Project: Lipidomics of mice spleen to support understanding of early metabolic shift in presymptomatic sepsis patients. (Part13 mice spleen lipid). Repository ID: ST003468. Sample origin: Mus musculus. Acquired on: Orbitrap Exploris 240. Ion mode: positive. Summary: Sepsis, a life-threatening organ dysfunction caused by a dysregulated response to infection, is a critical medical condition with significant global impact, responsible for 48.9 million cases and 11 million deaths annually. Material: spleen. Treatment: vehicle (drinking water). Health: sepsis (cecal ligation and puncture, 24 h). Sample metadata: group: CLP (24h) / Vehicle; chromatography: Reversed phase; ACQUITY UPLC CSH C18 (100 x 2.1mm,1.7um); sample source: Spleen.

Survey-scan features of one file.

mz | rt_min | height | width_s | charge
496.421 | 6.62 | 2.0e5 | 60 | -
794.570 | 6.63 | 2.1e6 | 8 | 1
730.537 | 6.63 | 1.9e6 | 8 | 1
912.197 | 6.63 | 1.2e6 | 21 | 1
706.538 | 6.63 | 8.3e5 | 6 | 1
786.529 | 6.63 | 3.7e5 | 11 | -
741.560 | 6.63 | 3.7e5 | 6 | -
746.513 | 6.63 | 3.6e5 | 8 | 1
772.549 | 6.63 | 3.5e5 | 5 | -
780.510 | 6.63 | 3.1e5 | 7 | -
718.580 | 6.63 | 2.7e5 | 7 | 1
660.492 | 6.63 | 2.6e5 | 11 | -
776.519 | 6.63 | 2.4e5 | 6 | -
843.593 | 6.63 | 2.4e5 | 4 | -
736.584 | 6.63 | 2.4e5 | 4 | -
954.243 | 6.63 | 2.2e5 | 3 | -
502.293 | 6.63 | 1.8e5 | 5 | -
810.531 | 6.63 | 1.8e5 | 12 | 1
714.506 | 6.64 | 4.8e5 | 7 | 1
331.248 | 6.65 | 4.1e5 | 9 | -
338.342 | 6.65 | 2.1e5 | 8 | -
422.762 | 6.65 | 2.1e5 | 16 | 2
767.538 | 6.65 | 1.9e5 | 8 | -
858.601 | 6.66 | 1.2e6 | 7 | -
752.521 | 6.66 | 3.8e5 | 8 | 1
842.589 | 6.66 | 3.8e5 | 7 | -
214.918 | 6.66 | 3.0e5 | 12 | -
659.490 | 6.67 | 7.1e5 | 5 | 2
824.543 | 6.67 | 6.8e5 | 5 | 1
696.497 | 6.67 | 6.5e5 | 7 | -
770.530 | 6.67 | 5.1e5 | 5 | 1
391.778 | 6.67 | 3.3e5 | 5 | 2
887.564 | 6.67 | 3.2e5 | 5 | -
909.549 | 6.67 | 3.1e5 | 3 | -
439.997 | 6.67 | 3.0e5 | 6 | -
785.579 | 6.67 | 2.7e5 | 8 | -
627.534 | 6.67 | 2.1e5 | 6 | -
716.559 | 6.68 | 7.4e5 | 8 | 1
718.537 | 6.68 | 4.5e5 | 9 | 1
730.029 | 6.68 | 4.3e5 | 5 | -
731.035 | 6.68 | 4.0e5 | 4 | -
986.217 | 6.68 | 2.4e5 | 7 | -
383.331 | 6.68 | 2.2e5 | 3 | -
424.363 | 6.68 | 2.1e5 | 11 | -
1003.268 | 6.68 | 2.1e5 | 7 | 1
978.760 | 6.68 | 1.8e5 | 5 | -
722.549 | 6.69 | 2.1e6 | 4 | 2
904.591 | 6.69 | 1.5e6 | 6 | 1
780.554 | 6.69 | 1.0e6 | 8 | 1
859.603 | 6.69 | 7.6e5 | 7 | 1
798.566 | 6.69 | 4.1e5 | 7 | -
1067.337 | 6.69 | 3.3e5 | 3 | -
774.047 | 6.69 | 2.2e5 | 9 | -
820.587 | 6.69 | 1.9e5 | 5 | -
715.059 | 6.69 | 1.9e5 | 4 | 1
740.220 | 6.69 | 1.8e5 | 9 | -
203.086 | 6.70 | 6.1e5 | 7 | -
1000.269 | 6.70 | 4.1e5 | 5 | 1
697.499 | 6.70 | 4.0e5 | 5 | -
1074.333 | 6.70 | 4.0e5 | 3 | -
803.496 | 6.70 | 3.1e5 | 7 | -
754.536 | 6.70 | 2.0e5 | 4 | -
823.524 | 6.70 | 2.0e5 | 7 | -
236.168 | 6.71 | 2.4e5 | 15 | -
413.241 | 6.71 | 2.0e5 | 6 | -
225.132 | 6.71 | 1.8e5 | 28 | -
1406.143 | 6.72 | 1.1e6 | 4 | 1
787.527 | 6.72 | 8.7e5 | 7 | 1
855.514 | 6.72 | 3.1e5 | 9 | -
440.359 | 6.72 | 2.2e5 | 8 | -
572.436 | 6.72 | 1.9e5 | 18 | -
371.241 | 6.74 | 5.4e5 | 12 | -
841.526 | 6.74 | 4.0e5 | 5 | 1
685.565 | 6.74 | 3.9e5 | 5 | 1
911.566 | 6.74 | 3.7e5 | 6 | 1
703.447 | 6.74 | 3.6e5 | 4 | -
741.527 | 6.75 | 1.2e6 | 8 | 1
802.491 | 6.75 | 2.7e5 | 7 | -
793.545 | 6.75 | 2.4e5 | 6 | -
870.480 | 6.75 | 2.1e5 | 5 | -
860.451 | 6.75 | 1.9e5 | 5 | -
848.515 | 6.75 | 1.9e5 | 19 | -
880.285 | 6.75 | 1.8e5 | 6 | -
866.230 | 6.76 | 2.8e5 | 7 | -
836.199 | 6.77 | 1.2e6 | 7 | 1
892.259 | 6.77 | 2.4e5 | 6 | 1
640.231 | 6.78 | 8.3e5 | 7 | 1
864.229 | 6.78 | 3.9e5 | 7 | -
520.224 | 6.78 | 2.5e5 | 7 | -
801.162 | 6.78 | 2.0e5 | 5 | -
740.522 | 6.79 | 1.3e6 | 9 | -
844.525 | 6.79 | 7.6e5 | 7 | 1
865.231 | 6.79 | 4.1e5 | 5 | -
890.523 | 6.79 | 3.7e5 | 9 | 1
791.579 | 6.79 | 2.3e5 | 12 | -
867.228 | 6.79 | 1.9e5 | 6 | -
864.624 | 6.80 | 1.8e5 | 6 | 1
770.570 | 6.82 | 6.3e5 | 10 | 1
807.473 | 6.82 | 2.2e5 | 7 | -
790.576 | 6.83 | 4.0e5 | 11 | -
